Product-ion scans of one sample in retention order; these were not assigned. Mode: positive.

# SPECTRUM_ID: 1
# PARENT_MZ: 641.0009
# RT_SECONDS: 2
|MZ|intensity %|
|:---|:---|
|95.012|24|
|109.029|22|
|165.008|26|
|268.916|18|
|271.095|19|
|311.950|18|
|328.986|18|
|332.929|17|
|371.372|17|
|371.974|18|
|385.968|27|
|393.970|17|
|394.980|20|
|419.818|19|
|437.005|19|
|455.986|30|
|464.360|22|
|497.003|20|
|499.080|21|
|536.768|18|
|540.005|20|
|541.190|18|
|542.009|18|
|582.011|39|
|602.012|100|
|603.019|26|
|603.045|18|
|622.077|19|

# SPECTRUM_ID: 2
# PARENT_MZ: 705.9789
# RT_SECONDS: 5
|MZ|intensity %|
|:---|:---|
|84.962|15|
|134.931|13|
|287.959|11|
|296.941|11|
|357.215|8|
|394.969|8|
|410.891|11|
|412.977|9|
|455.988|16|
|477.978|8|
|487.950|8|
|497.989|8|
|517.994|13|
|539.175|8|
|540.004|16|
|567.234|9|
|582.020|22|
|595.462|11|
|602.022|69|
|617.484|10|
|620.001|9|
|622.016|13|
|644.007|31|
|651.718|9|
|657.978|9|
|662.640|9|
|665.832|8|
|705.979|100|

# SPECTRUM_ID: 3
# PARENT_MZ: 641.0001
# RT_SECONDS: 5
|MZ|intensity %|
|:---|:---|
|213.038|13|
|216.909|12|
|248.932|12|
|336.183|16|
|400.973|13|
|405.048|12|
|412.973|12|
|414.963|11|
|457.979|15|
|469.804|14|
|470.123|19|
|487.340|23|
|501.980|13|
|505.988|12|
|506.744|12|
|508.765|16|
|519.983|11|
|527.029|14|
|539.992|17|
|542.015|15|
|543.004|11|
|576.477|15|
|580.968|13|
|602.021|100|
|603.031|19|
|604.046|23|
|619.956|13|
|624.291|12|

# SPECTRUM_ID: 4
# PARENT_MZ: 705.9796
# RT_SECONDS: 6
|MZ|intensity %|
|:---|:---|
|84.956|14|
|158.065|13|
|166.976|11|
|186.010|14|
|254.918|12|
|274.856|12|
|316.946|15|
|329.964|11|
|444.820|16|
|456.320|11|
|462.678|11|
|467.338|12|
|475.796|17|
|495.356|12|
|498.840|15|
|535.962|11|
|561.998|16|
|573.957|14|
|582.022|15|
|602.018|98|
|603.031|11|
|622.025|13|
|644.014|16|
|658.965|13|
|659.987|17|
|685.964|16|
|689.989|11|
|705.981|100|

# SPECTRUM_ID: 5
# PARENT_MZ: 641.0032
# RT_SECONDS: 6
|MZ|intensity %|
|:---|:---|
|206.967|17|
|213.096|17|
|290.871|14|
|296.188|18|
|311.954|20|
|348.870|12|
|349.906|12|
|368.077|12|
|393.970|12|
|394.948|12|
|444.853|15|
|455.991|23|
|475.987|14|
|512.799|13|
|529.259|12|
|538.014|16|
|540.016|23|
|542.000|18|
|566.657|12|
|582.015|21|
|585.212|12|
|589.693|12|
|601.673|12|
|602.025|100|
|603.031|18|
|604.026|14|
|622.025|31|
|623.024|14|

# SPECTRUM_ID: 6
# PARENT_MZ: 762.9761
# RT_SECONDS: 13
|MZ|intensity %|
|:---|:---|
|122.007|12|
|125.992|12|
|267.952|12|
|309.956|12|
|331.961|15|
|403.997|12|
|466.887|13|
|540.004|19|
|562.022|11|
|582.021|11|
|602.023|28|
|603.030|11|
|648.954|21|
|649.942|15|
|653.948|12|
|655.972|12|
|675.951|17|
|677.958|48|
|679.963|18|
|695.971|100|
|696.084|12|
|719.955|11|
|720.982|13|
|721.947|23|
|722.958|36|
|739.960|44|
|740.961|15|
|741.945|13|

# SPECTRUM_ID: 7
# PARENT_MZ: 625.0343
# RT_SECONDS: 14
|MZ|intensity %|
|:---|:---|
|289.942|2|
|331.953|3|
|351.959|3|
|393.970|5|
|413.976|3|
|415.971|4|
|455.987|4|
|475.992|5|
|477.987|7|
|478.987|2|
|540.005|19|
|541.005|3|
|558.015|5|
|622.028|100|
|623.031|36|

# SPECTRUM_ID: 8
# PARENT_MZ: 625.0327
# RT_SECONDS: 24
|MZ|intensity %|
|:---|:---|
|331.954|3|
|393.970|4|
|413.975|2|
|415.972|3|
|455.987|3|
|475.993|5|
|477.988|6|
|540.004|16|
|541.007|4|
|558.016|5|
|622.028|100|
|623.031|31|

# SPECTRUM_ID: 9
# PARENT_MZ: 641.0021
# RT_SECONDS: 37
|MZ|intensity %|
|:---|:---|
|82.046|27|
|168.980|25|
|263.980|19|
|270.990|15|
|278.779|16|
|290.922|18|
|324.218|15|
|328.914|23|
|332.976|18|
|355.204|17|
|373.971|15|
|428.868|16|
|455.717|20|
|464.810|18|
|474.907|26|
|477.988|16|
|481.255|18|
|496.977|18|
|512.151|21|
|537.828|18|
|538.026|16|
|540.011|18|
|550.923|22|
|563.023|16|
|582.019|31|
|602.023|100|
|603.028|22|
|637.966|25|

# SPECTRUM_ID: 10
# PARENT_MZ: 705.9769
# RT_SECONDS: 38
|MZ|intensity %|
|:---|:---|
|110.978|13|
|120.990|13|
|137.136|9|
|345.199|11|
|416.857|8|
|444.329|10|
|451.926|10|
|456.498|9|
|495.219|9|
|496.507|12|
|503.861|9|
|517.994|9|
|534.237|9|
|538.017|12|
|541.985|8|
|560.738|9|
|573.778|9|
|582.007|19|
|583.003|10|
|602.019|31|
|603.028|23|
|622.028|19|
|622.100|10|
|644.007|18|
|685.963|17|
|686.997|12|
|690.013|9|
|705.976|100|

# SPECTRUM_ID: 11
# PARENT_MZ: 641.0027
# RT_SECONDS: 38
|MZ|intensity %|
|:---|:---|
|271.940|13|
|310.996|18|
|336.938|13|
|341.251|20|
|350.185|14|
|371.966|13|
|383.258|14|
|395.973|15|
|450.853|20|
|455.988|16|
|464.352|17|
|468.770|14|
|477.997|16|
|479.002|14|
|481.996|15|
|489.356|13|
|492.431|14|
|499.976|14|
|518.005|20|
|540.001|19|
|540.043|16|
|542.004|22|
|580.968|14|
|582.016|23|
|602.017|100|
|603.017|19|
|604.026|17|
|641.009|18|

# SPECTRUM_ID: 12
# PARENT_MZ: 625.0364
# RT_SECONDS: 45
|MZ|intensity %|
|:---|:---|
|289.942|2|
|331.952|3|
|351.958|3|
|393.970|6|
|413.976|3|
|415.972|4|
|455.987|4|
|475.992|5|
|477.988|7|
|540.006|16|
|541.010|5|
|558.015|5|
|622.028|100|
|623.031|32|

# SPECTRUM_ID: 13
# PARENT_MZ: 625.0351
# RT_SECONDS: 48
|MZ|intensity %|
|:---|:---|
|331.953|4|
|351.960|3|
|393.970|5|
|413.976|3|
|415.972|3|
|455.984|4|
|475.993|3|
|477.989|6|
|540.006|16|
|541.005|4|
|558.016|5|
|622.029|100|
|623.031|35|

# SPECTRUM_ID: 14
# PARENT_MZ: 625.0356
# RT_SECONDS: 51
|MZ|intensity %|
|:---|:---|
|289.943|2|
|331.953|3|
|351.960|2|
|393.971|4|
|413.975|3|
|415.971|3|
|455.986|4|
|475.994|3|
|477.989|7|
|540.004|15|
|541.006|4|
|558.016|6|
|622.029|100|
|623.031|38|

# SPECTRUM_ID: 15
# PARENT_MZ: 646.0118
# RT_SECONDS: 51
|MZ|intensity %|
|:---|:---|
|272.951|5|
|334.996|4|
|355.193|6|
|361.183|4|
|363.996|4|
|426.796|4|
|429.696|5|
|437.450|6|
|437.820|4|
|441.334|4|
|445.865|6|
|456.779|6|
|498.911|8|
|499.787|5|
|503.108|5|
|509.106|6|
|515.784|5|
|520.115|4|
|526.970|6|
|562.811|4|
|562.892|4|
|568.884|4|
|573.140|4|
|583.155|4|
|599.150|4|
|602.024|13|
|639.659|5|
|644.009|100|

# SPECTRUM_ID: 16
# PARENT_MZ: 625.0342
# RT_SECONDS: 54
|MZ|intensity %|
|:---|:---|
|331.954|3|
|351.961|2|
|393.967|4|
|413.975|2|
|415.971|2|
|455.985|4|
|475.993|4|
|477.988|7|
|540.005|16|
|541.008|4|
|558.016|6|
|622.029|100|
|623.031|35|

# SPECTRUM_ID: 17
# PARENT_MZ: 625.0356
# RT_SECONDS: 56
|MZ|intensity %|
|:---|:---|
|289.943|2|
|331.952|4|
|393.968|5|
|413.977|3|
|415.973|2|
|455.987|3|
|475.993|5|
|477.987|7|
|540.005|16|
|541.006|3|
|558.015|6|
|622.028|100|
|623.031|35|

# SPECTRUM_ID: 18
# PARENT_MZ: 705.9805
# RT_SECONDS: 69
|MZ|intensity %|
|:---|:---|
|84.960|15|
|172.104|13|
|265.980|9|
|290.922|11|
|413.972|21|
|415.113|10|
|455.984|10|
|475.293|10|
|489.928|11|
|503.170|10|
|514.855|10|
|518.001|17|
|533.250|10|
|567.064|12|
|579.742|10|
|582.019|14|
|599.374|11|
|602.028|49|
|605.718|10|
|622.026|21|
|644.008|32|
|645.010|11|
|645.940|9|
|663.828|13|
|676.954|9|
|685.978|12|
|686.983|17|
|705.979|100|

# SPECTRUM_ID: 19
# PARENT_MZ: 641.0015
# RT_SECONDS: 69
|MZ|intensity %|
|:---|:---|
|138.989|14|
|209.007|12|
|231.939|13|
|289.953|14|
|329.968|13|
|332.940|18|
|345.229|13|
|393.004|12|
|393.968|20|
|406.975|12|
|413.980|13|
|420.788|12|
|447.247|16|
|455.985|14|
|466.952|14|
|475.159|15|
|475.930|12|
|500.013|12|
|501.989|12|
|518.006|24|
|522.015|13|
|559.895|12|
|582.006|23|
|602.017|100|
|603.019|15|
|604.032|13|
|622.033|13|
|622.772|12|

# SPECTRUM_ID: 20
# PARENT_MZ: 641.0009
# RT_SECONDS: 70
|MZ|intensity %|
|:---|:---|
|172.963|16|
|248.979|17|
|267.962|13|
|314.844|15|
|343.901|18|
|394.985|13|
|397.216|13|
|409.216|15|
|420.339|14|
|434.805|14|
|435.982|17|
|456.961|13|
|476.976|14|
|477.994|18|
|484.780|14|
|499.000|13|
|513.993|14|
|518.006|19|
|519.007|14|
|538.016|15|
|544.984|22|
|562.004|14|
|579.959|14|
|602.021|100|
|602.278|18|
|603.019|28|
|619.966|17|
|641.000|22|

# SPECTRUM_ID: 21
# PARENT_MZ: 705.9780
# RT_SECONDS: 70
|MZ|intensity %|
|:---|:---|
|163.030|13|
|214.873|13|
|398.966|12|
|419.773|16|
|428.947|12|
|436.008|12|
|438.286|15|
|443.538|11|
|457.991|14|
|513.493|13|
|541.023|11|
|552.141|11|
|561.798|16|
|562.003|11|
|582.010|14|
|592.797|14|
|602.024|80|
|602.113|15|
|611.978|12|
|622.017|12|
|635.676|12|
|644.021|66|
|650.002|15|
|659.978|12|
|678.000|18|
|679.027|13|
|685.980|24|
|705.983|100|

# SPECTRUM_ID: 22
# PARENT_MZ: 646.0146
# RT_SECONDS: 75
|MZ|intensity %|
|:---|:---|
|210.913|6|
|212.928|6|
|244.886|6|
|286.965|6|
|317.066|7|
|330.380|7|
|332.044|6|
|333.938|7|
|382.407|11|
|386.899|9|
|422.363|8|
|448.800|6|
|472.899|6|
|480.983|9|
|482.760|9|
|535.958|6|
|540.016|6|
|550.018|7|
|558.011|6|
|582.027|7|
|595.705|9|
|598.075|6|
|602.004|14|
|619.957|6|
|643.800|9|
|643.900|6|
|644.009|100|
|646.011|6|

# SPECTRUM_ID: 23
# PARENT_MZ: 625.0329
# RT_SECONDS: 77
|MZ|intensity %|
|:---|:---|
|331.951|3|
|393.969|4|
|413.978|3|
|415.971|3|
|455.988|3|
|475.992|4|
|477.988|7|
|540.004|17|
|541.009|4|
|558.014|7|
|622.028|100|
|623.030|36|

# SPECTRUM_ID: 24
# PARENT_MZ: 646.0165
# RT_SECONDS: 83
|MZ|intensity %|
|:---|:---|
|118.974|11|
|259.003|6|
|314.858|8|
|322.902|7|
|329.993|8|
|361.980|7|
|363.256|6|
|410.899|6|
|433.190|7|
|461.943|7|
|462.802|9|
|467.364|10|
|475.969|6|
|477.775|9|
|477.810|7|
|478.353|7|
|483.962|9|
|493.009|8|
|498.449|8|
|499.262|7|
|522.952|6|
|524.936|6|
|530.916|6|
|579.311|8|
|602.027|12|
|642.004|8|
|644.009|100|
|646.013|11|

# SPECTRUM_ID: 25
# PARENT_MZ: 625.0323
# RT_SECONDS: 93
|MZ|intensity %|
|:---|:---|
|290.927|2|
|331.952|4|
|351.960|2|
|393.969|5|
|413.976|3|
|415.971|3|
|455.986|4|
|475.991|6|
|477.987|8|
|540.004|17|
|541.007|4|
|558.016|6|
|622.029|100|
|623.031|34|

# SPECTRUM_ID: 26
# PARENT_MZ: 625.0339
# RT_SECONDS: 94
|MZ|intensity %|
|:---|:---|
|289.943|2|
|331.951|4|
|351.959|2|
|393.968|5|
|413.975|3|
|455.986|4|
|475.993|5|
|477.989|7|
|540.005|16|
|541.006|4|
|558.015|6|
|622.028|100|
|623.031|38|

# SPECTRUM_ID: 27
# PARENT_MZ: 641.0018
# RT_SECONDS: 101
|MZ|intensity %|
|:---|:---|
|115.957|14|
|224.047|13|
|264.992|14|
|268.809|13|
|442.316|16|
|445.042|15|
|450.895|15|
|455.996|15|
|473.457|22|
|476.021|24|
|477.986|18|
|495.347|14|
|496.002|14|
|513.745|14|
|516.222|14|
|518.002|20|
|520.713|16|
|524.909|13|
|533.273|14|
|562.037|16|
|579.976|14|
|582.023|16|
|601.630|16|
|602.023|100|
|602.347|16|
|603.022|15|
|622.032|14|
|637.981|20|

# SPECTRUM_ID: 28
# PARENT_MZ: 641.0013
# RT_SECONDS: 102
|MZ|intensity %|
|:---|:---|
|75.899|9|
|109.104|13|
|209.032|9|
|212.087|10|
|223.803|10|
|258.898|11|
|331.014|9|
|358.769|9|
|393.966|9|
|413.980|10|
|419.964|9|
|455.980|9|
|470.317|9|
|477.984|9|
|487.208|13|
|509.146|9|
|513.867|12|
|518.004|11|
|521.995|10|
|524.750|10|
|533.714|9|
|562.018|13|
|582.012|13|
|585.953|9|
|600.977|10|
|602.023|100|
|603.035|33|
|637.972|11|

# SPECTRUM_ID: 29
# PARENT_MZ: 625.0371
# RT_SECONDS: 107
|MZ|intensity %|
|:---|:---|
|289.945|3|
|331.954|4|
|393.969|4|
|413.976|3|
|415.973|3|
|455.986|3|
|475.992|5|
|477.989|7|
|540.005|16|
|541.007|4|
|558.016|5|
|622.028|100|
|623.031|35|

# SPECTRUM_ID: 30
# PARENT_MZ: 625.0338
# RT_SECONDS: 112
|MZ|intensity %|
|:---|:---|
|289.942|2|
|331.953|3|
|393.970|4|
|413.976|3|
|415.972|2|
|455.986|4|
|475.992|4|
|477.989|7|
|540.005|17|
|541.005|4|
|558.016|6|
|622.029|100|
|623.032|36|

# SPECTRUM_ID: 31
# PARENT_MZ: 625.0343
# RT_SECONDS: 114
|MZ|intensity %|
|:---|:---|
|289.943|2|
|331.953|3|
|393.970|5|
|413.976|3|
|415.972|3|
|455.986|3|
|475.993|4|
|477.990|7|
|540.005|16|
|541.007|5|
|558.016|5|
|622.028|100|
|623.032|33|

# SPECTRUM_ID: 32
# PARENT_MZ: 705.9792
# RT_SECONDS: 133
|MZ|intensity %|
|:---|:---|
|80.045|13|
|84.961|18|
|105.980|15|
|112.992|14|
|121.961|13|
|184.003|14|
|347.004|16|
|415.969|13|
|431.929|13|
|464.343|13|
|492.480|12|
|499.889|12|
|517.999|14|
|524.809|23|
|531.924|11|
|540.067|11|
|547.936|11|
|550.344|12|
|562.012|16|
|564.369|13|
|572.764|11|
|602.026|100|
|603.019|11|
|644.007|78|
|658.991|13|
|686.972|12|
|687.991|12|
|705.976|96|

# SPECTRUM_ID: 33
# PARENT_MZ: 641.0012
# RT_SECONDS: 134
|MZ|intensity %|
|:---|:---|
|210.896|13|
|318.016|14|
|353.961|12|
|396.824|15|
|415.970|14|
|445.818|18|
|453.982|13|
|455.993|24|
|456.749|14|
|458.854|13|
|473.985|12|
|480.931|15|
|493.875|15|
|503.732|14|
|517.988|15|
|530.462|12|
|540.003|12|
|559.115|12|
|562.011|23|
|582.022|18|
|583.040|13|
|602.022|100|
|603.018|18|
|606.467|16|
|619.956|14|
|622.024|12|
|623.053|12|
|641.001|14|

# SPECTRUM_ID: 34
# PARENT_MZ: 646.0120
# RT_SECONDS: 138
|MZ|intensity %|
|:---|:---|
|236.931|7|
|258.999|11|
|267.012|9|
|315.158|7|
|331.233|8|
|339.901|7|
|379.837|8|
|381.956|9|
|399.792|11|
|429.181|9|
|429.362|10|
|433.144|9|
|480.835|7|
|494.763|7|
|508.756|9|
|514.241|9|
|535.456|12|
|546.313|8|
|556.663|8|
|584.466|12|
|586.843|10|
|602.028|16|
|604.975|11|
|622.030|9|
|635.061|10|
|644.011|100|
|644.122|10|
|646.010|10|

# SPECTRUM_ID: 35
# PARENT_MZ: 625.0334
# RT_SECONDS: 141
|MZ|intensity %|
|:---|:---|
|331.954|3|
|393.970|6|
|413.976|3|
|415.972|3|
|455.987|4|
|475.994|4|
|477.987|5|
|540.005|17|
|541.008|4|
|558.014|5|
|622.029|100|
|623.031|37|

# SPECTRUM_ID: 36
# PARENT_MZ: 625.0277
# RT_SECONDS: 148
|MZ|intensity %|
|:---|:---|
|289.942|2|
|331.954|2|
|351.960|2|
|393.968|4|
|413.976|4|
|415.972|3|
|455.987|5|
|457.984|2|
|475.992|4|
|477.990|6|
|478.990|3|
|540.006|18|
|541.009|3|
|558.016|5|
|622.029|100|
|623.031|34|

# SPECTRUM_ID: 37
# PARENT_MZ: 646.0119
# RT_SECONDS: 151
|MZ|intensity %|
|:---|:---|
|132.984|10|
|151.038|7|
|303.178|6|
|349.958|7|
|355.039|7|
|362.976|6|
|377.825|8|
|384.938|7|
|391.291|7|
|400.866|8|
|410.903|6|
|426.857|7|
|443.789|8|
|484.850|7|
|503.964|6|
|511.454|8|
|530.920|6|
|533.103|8|
|542.958|7|
|563.014|8|
|580.263|10|
|602.023|11|
|604.031|6|
|616.116|7|
|622.021|9|
|644.007|100|
|644.152|9|
|644.374|6|

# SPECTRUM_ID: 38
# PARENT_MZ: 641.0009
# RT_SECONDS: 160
|MZ|intensity %|
|:---|:---|
|125.988|7|
|165.026|8|
|239.850|9|
|243.947|13|
|271.085|8|
|276.956|9|
|361.020|9|
|393.981|10|
|435.249|7|
|439.769|7|
|450.807|7|
|452.336|8|
|452.827|7|
|453.407|8|
|457.986|7|
|470.848|8|
|487.129|8|
|537.962|8|
|538.018|11|
|540.007|11|
|541.996|8|
|582.001|11|
|584.000|9|
|599.981|8|
|601.756|10|
|602.018|100|
|603.020|20|
|623.029|12|

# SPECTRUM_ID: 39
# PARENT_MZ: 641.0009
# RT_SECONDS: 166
|MZ|intensity %|
|:---|:---|
|144.002|11|
|191.962|14|
|238.031|11|
|250.934|11|
|270.022|13|
|281.078|15|
|320.990|17|
|362.995|12|
|383.091|13|
|408.983|12|
|436.477|12|
|444.518|15|
|453.500|15|
|455.983|12|
|477.978|14|
|496.981|14|
|502.764|12|
|502.929|13|
|513.993|12|
|540.006|16|
|562.006|19|
|582.016|25|
|602.024|100|
|603.019|23|
|604.033|13|
|617.966|15|
|622.043|19|
|637.964|12|

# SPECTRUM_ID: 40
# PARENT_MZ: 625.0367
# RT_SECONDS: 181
|MZ|intensity %|
|:---|:---|
|290.926|2|
|331.954|3|
|351.957|3|
|393.971|5|
|413.978|3|
|415.973|3|
|455.987|4|
|475.992|4|
|477.988|8|
|540.005|15|
|541.006|5|
|558.015|5|
|622.028|100|
|623.030|36|

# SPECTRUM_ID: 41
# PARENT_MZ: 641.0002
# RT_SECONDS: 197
|MZ|intensity %|
|:---|:---|
|172.101|30|
|189.971|9|
|212.922|9|
|215.045|10|
|254.100|8|
|269.927|9|
|328.154|8|
|338.934|9|
|365.891|9|
|416.975|9|
|417.129|9|
|429.033|9|
|455.986|12|
|457.187|9|
|464.973|8|
|469.796|8|
|497.860|9|
|504.089|9|
|518.003|8|
|530.632|8|
|540.012|16|
|542.007|11|
|583.004|14|
|602.024|100|
|603.026|11|
|619.950|11|
|622.024|15|
|641.001|10|

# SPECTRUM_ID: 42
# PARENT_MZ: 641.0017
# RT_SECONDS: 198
|MZ|intensity %|
|:---|:---|
|172.098|24|
|175.037|15|
|185.980|17|
|209.875|18|
|245.014|15|
|300.147|15|
|301.191|15|
|324.201|21|
|346.849|14|
|352.940|18|
|368.443|15|
|386.437|18|
|487.840|19|
|518.018|31|
|519.021|15|
|520.001|18|
|540.004|24|
|541.033|15|
|562.005|18|
|577.919|17|
|580.992|15|
|582.025|28|
|602.020|100|
|603.027|15|
|634.586|15|
|637.969|26|
|638.974|25|
|640.992|18|

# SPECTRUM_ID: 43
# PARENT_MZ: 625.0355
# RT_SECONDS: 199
|MZ|intensity %|
|:---|:---|
|351.959|2|
|393.970|3|
|413.977|3|
|415.972|2|
|455.986|5|
|475.991|4|
|477.987|9|
|540.005|14|
|541.008|4|
|558.016|7|
|622.028|100|
|623.031|38|

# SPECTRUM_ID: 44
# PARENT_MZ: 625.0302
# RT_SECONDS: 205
|MZ|intensity %|
|:---|:---|
|331.953|2|
|393.971|6|
|413.976|3|
|415.968|4|
|455.986|3|
|475.994|5|
|477.989|7|
|478.990|2|
|540.006|15|
|541.007|5|
|558.015|6|
|622.028|100|
|623.031|36|

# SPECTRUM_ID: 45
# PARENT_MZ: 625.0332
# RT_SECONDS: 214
|MZ|intensity %|
|:---|:---|
|289.942|2|
|331.955|3|
|351.960|3|
|393.970|5|
|413.975|3|
|415.972|3|
|455.985|4|
|475.992|4|
|477.988|8|
|540.005|17|
|541.006|5|
|558.015|6|
|622.028|100|
|623.031|38|

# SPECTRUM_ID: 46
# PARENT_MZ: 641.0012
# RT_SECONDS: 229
|MZ|intensity %|
|:---|:---|
|109.025|11|
|113.072|12|
|138.989|12|
|147.046|18|
|229.984|12|
|307.992|11|
|379.915|10|
|386.789|14|
|406.984|12|
|446.512|10|
|455.981|10|
|473.992|10|
|506.838|11|
|518.010|22|
|521.494|17|
|538.013|13|
|548.951|11|
|562.015|18|
|576.916|10|
|598.070|14|
|602.022|100|
|603.032|13|
|603.499|12|
|617.949|10|
|622.036|15|
|624.127|11|
|637.973|13|
|638.345|11|

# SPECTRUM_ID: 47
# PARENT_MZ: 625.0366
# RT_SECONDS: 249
|MZ|intensity %|
|:---|:---|
|289.944|2|
|331.953|3|
|393.969|5|
|413.977|3|
|415.970|3|
|455.985|4|
|475.991|4|
|477.989|8|
|540.005|14|
|541.011|4|
|558.014|5|
|559.018|2|
|622.029|100|
|623.031|38|

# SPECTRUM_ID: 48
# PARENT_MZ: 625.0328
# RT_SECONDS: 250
|MZ|intensity %|
|:---|:---|
|331.955|3|
|393.971|5|
|413.977|3|
|415.970|2|
|455.986|4|
|475.992|5|
|477.987|7|
|540.005|16|
|541.006|3|
|558.015|5|
|622.029|100|
|623.032|39|

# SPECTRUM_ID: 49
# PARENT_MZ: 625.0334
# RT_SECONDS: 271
|MZ|intensity %|
|:---|:---|
|331.954|2|
|351.958|2|
|393.970|4|
|413.977|3|
|415.971|2|
|455.986|4|
|475.991|3|
|477.987|5|
|540.004|15|
|541.007|5|
|558.015|5|
|622.029|100|
|623.031|33|

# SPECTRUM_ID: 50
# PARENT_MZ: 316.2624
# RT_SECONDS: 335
|MZ|intensity %|
|:---|:---|
|124.997|6|
|140.915|5|
|144.074|5|
|149.061|11|
|156.084|8|
|162.936|6|
|163.025|5|
|166.865|6|
|191.904|5|
|192.825|6|
|201.981|6|
|203.986|5|
|218.190|100|
|219.192|19|
|225.896|6|
|227.036|6|
|228.939|7|
|241.887|6|
|243.935|5|
|246.221|20|
|248.919|6|
|265.909|5|
|273.073|6|
|273.161|6|
|278.856|6|
|285.149|8|
|288.851|6|
|316.261|37|

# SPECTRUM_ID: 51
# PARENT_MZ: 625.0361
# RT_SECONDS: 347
|MZ|intensity %|
|:---|:---|
|289.943|2|
|331.953|3|
|351.960|3|
|373.965|2|
|393.969|5|
|413.976|3|
|415.974|3|
|455.987|4|
|475.995|4|
|477.988|6|
|478.991|3|
|540.004|18|
|541.011|5|
|558.016|5|
|622.029|100|
|623.031|36|

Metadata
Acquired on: maXis
Run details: blank injection
Method: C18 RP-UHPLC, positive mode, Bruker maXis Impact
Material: stool
Study: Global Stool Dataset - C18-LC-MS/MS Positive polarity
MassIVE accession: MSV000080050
